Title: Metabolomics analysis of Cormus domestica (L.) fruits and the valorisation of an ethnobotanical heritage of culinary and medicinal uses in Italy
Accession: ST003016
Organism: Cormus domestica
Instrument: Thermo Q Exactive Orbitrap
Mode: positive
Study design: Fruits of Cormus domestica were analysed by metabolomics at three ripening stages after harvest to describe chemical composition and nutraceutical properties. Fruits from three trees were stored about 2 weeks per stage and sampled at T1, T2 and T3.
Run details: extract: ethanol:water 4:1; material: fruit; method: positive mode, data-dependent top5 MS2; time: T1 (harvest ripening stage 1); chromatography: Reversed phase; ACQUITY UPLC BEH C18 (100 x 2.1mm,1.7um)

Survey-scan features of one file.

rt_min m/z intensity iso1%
3.17 118.0650 9.8e5 -
3.17 168.0655 9.3e5 -
3.17 97.0647 9.3e5 -
3.17 202.1436 8.2e5 -
3.17 174.1123 5.2e5 -
3.18 159.0916 1.4e6 -
3.18 226.1912 1.3e6 -
3.18 157.0860 5.6e5 -
3.18 130.0648 5.5e5 -
3.20 102.0913 4.6e6 -
3.21 157.0495 1.0e6 -
3.22 243.0474 1.7e6 -
3.22 117.0909 6.2e5 -
3.22 256.1154 6.1e5 -
3.22 139.0746 6.1e5 -
3.22 161.9812 6.1e5 -
3.24 173.0287 4.1e6 -
3.25 383.0947 1.6e6 17
3.25 309.0944 1.2e6 17
3.25 130.9651 9.0e5 -
3.25 167.0311 5.9e5 -
3.27 165.0546 1.7e6 -
3.27 147.0439 1.0e6 -
3.27 511.1421 8.4e5 -
3.27 199.0602 6.3e5 -
3.27 506.1866 5.7e5 -
3.28 83.0854 2.3e6 -
3.28 101.0960 1.1e6 -
3.29 157.0834 4.1e6 7
3.29 135.1014 1.1e6 -
3.29 119.1066 5.5e5 -
3.31 140.0681 2.1e6 -
3.31 220.1694 5.6e5 -
3.31 269.0994 5.5e5 -
3.32 220.1542 1.5e6 -
3.32 123.0415 8.8e5 -
3.32 335.1099 8.1e5 -
3.32 149.0596 5.5e5 -
3.33 102.9702 2.4e6 -
3.33 133.0646 2.2e6 -
3.33 157.0859 2.0e6 -
3.33 241.1044 1.3e6 -
3.33 97.0647 9.4e5 -
3.33 213.0521 7.9e5 -
3.33 178.1337 6.9e5 -
3.33 139.0752 6.9e5 -
3.33 237.1232 5.4e5 -
3.35 163.1327 6.5e6 8
3.35 236.1643 4.3e6 13
3.35 247.0853 7.8e5 -
3.35 208.1331 5.7e5 -
3.36 471.1471 1.1e6 21
3.37 208.1905 7.9e5 -
3.37 347.2402 6.5e5 -
3.39 231.1701 2.6e6 -
3.39 229.1045 1.4e6 -
3.39 160.9598 1.1e6 -
3.40 301.1257 1.6e6 -
3.40 125.0232 7.8e5 -
3.40 166.1225 5.6e5 -
3.41 136.0732 4.5e6 -
3.41 83.0854 2.5e6 -
3.41 347.1675 1.6e6 -
3.41 141.0887 1.2e6 -
3.41 101.0960 9.7e5 -
3.41 151.0752 9.1e5 -
3.41 127.0752 9.0e5 -
3.41 167.0674 8.1e5 -
3.43 353.1205 1.1e6 20
3.43 181.0466 1.0e6 -
3.43 183.0987 9.8e5 -
3.45 181.0832 2.2e6 9
3.45 251.0888 1.9e6 -
3.45 274.1647 8.5e5 -
3.45 227.0886 6.9e5 -
3.47 347.1312 6.8e5 -
3.48 165.0540 8.9e5 -
3.51 179.0702 4.1e6 12
3.51 119.0490 2.1e6 -
3.51 165.0545 1.4e6 -
3.51 699.1895 9.2e5 -
3.51 423.0596 7.8e5 -
3.51 438.0240 7.1e5 -
3.51 377.0631 6.3e5 -
3.51 439.0319 5.2e5 -
3.52 323.1100 4.4e6 16
3.52 318.1546 1.5e6 16
3.52 213.0730 1.5e6 -
3.52 195.0989 1.4e6 -
3.53 303.1413 2.9e6 13
3.53 275.1100 1.8e6 -
3.53 295.1651 5.4e5 -
3.55 261.1307 4.9e6 11
3.55 171.0651 2.3e6 -
3.55 367.0997 2.1e6 17
3.55 239.1486 2.0e6 -
3.55 345.1178 1.7e6 16
3.55 193.0469 1.5e6 -
3.55 229.1545 1.2e6 -
3.55 284.2067 1.1e6 -
3.55 256.1752 6.9e5 -
3.56 262.1647 5.7e5 -
3.58 377.0840 2.7e6 18
3.58 355.1022 1.1e6 -
3.58 353.0864 8.7e5 -
3.58 193.0705 6.8e5 -
3.58 237.1095 5.3e5 -
3.59 541.1526 2.1e6 25
3.59 127.0751 1.1e6 -
3.59 536.1972 1.0e6 28
3.60 141.0908 1.6e6 -
3.60 123.0803 1.6e6 -
3.60 332.1703 1.3e6 -
3.60 177.0545 1.0e6 -
3.60 301.1257 7.4e5 -
3.60 112.9657 5.7e5 -
3.62 337.1256 5.0e6 15
3.62 125.0388 3.7e6 -
3.62 109.0647 3.0e6 -
3.62 187.0965 1.7e6 -
3.62 225.0521 1.5e6 -
3.63 158.9629 1.9e6 -
3.63 153.0545 7.5e5 -
3.63 429.2092 5.9e5 -
3.63 513.1578 5.4e5 -
3.64 129.0521 5.6e6 -
3.64 134.9963 4.7e6 -
3.64 173.0810 2.7e6 -
3.64 127.0752 2.1e6 -
3.64 446.1780 1.9e6 21
3.64 190.1073 1.2e6 -
3.64 427.1572 8.9e5 -
3.64 150.0660 8.6e5 -
3.64 218.1386 8.0e5 -
3.64 167.0705 8.0e5 -
3.64 223.5926 7.8e5 -
3.66 195.0626 6.6e6 9
3.66 155.0702 2.0e6 -
3.66 162.9914 1.2e6 -
3.66 205.0832 6.8e5 -
3.67 357.2858 3.9e6 18
3.67 421.1678 2.3e6 19
3.67 361.1103 1.2e6 -
3.67 379.2678 7.0e5 -
3.67 416.2125 5.9e5 -
3.67 253.1521 5.4e5 -
3.68 231.1702 3.8e6 -
3.68 489.1002 3.4e6 24
3.68 145.0858 2.3e6 -
3.68 309.0944 2.0e6 -
3.68 287.0548 1.9e6 15
3.68 609.1601 1.7e6 40
3.68 107.0491 6.6e5 -
3.68 467.1183 6.3e5 -
3.68 227.1249 5.3e5 -
3.70 365.0841 3.5e6 16
3.70 167.0676 3.1e6 -
3.70 127.0752 2.8e6 -
3.70 251.0888 2.3e6 10
3.70 331.1022 9.1e5 -
3.71 281.1471 3.0e6 13
3.71 259.1651 1.2e6 -
3.71 241.1043 7.6e5 -
3.71 283.1627 7.2e5 -
3.72 265.1522 5.5e6 11
3.72 297.1784 3.1e6 13
3.72 243.1702 3.1e6 12
3.72 239.0888 1.7e6 10
3.72 171.0653 1.3e6 -
3.72 193.0468 6.0e5 -
3.74 347.1311 1.5e6 -
3.74 379.0997 1.1e6 -
3.74 177.0545 8.3e5 -
3.74 342.1758 6.2e5 -
3.74 365.1205 5.5e5 -
3.75 323.0737 2.9e6 14
3.75 259.1151 2.7e6 -
3.75 269.0994 8.4e5 -
3.75 346.1495 8.1e5 -
3.75 211.0573 6.3e5 -
3.77 294.1788 5.1e6 13
3.77 233.0783 1.5e6 -
3.77 272.1968 1.4e6 -
3.77 343.1023 5.6e5 -
3.78 123.0439 2.8e6 -
3.78 303.1414 2.6e6 -
3.78 181.0495 1.9e6 -
3.78 353.1205 1.1e6 -
3.78 279.0839 7.1e5 -
3.78 234.1851 6.2e5 -
3.78 375.0686 5.7e5 -
3.79 206.1538 8.4e5 -
3.79 309.1308 8.1e5 -
3.81 141.0885 3.9e6 -
3.81 83.0854 2.9e6 -
3.81 601.1314 1.3e6 35
3.81 183.0654 9.0e5 -
3.81 101.0960 8.8e5 -
3.81 375.1261 5.7e5 -
3.82 351.1049 5.3e6 17
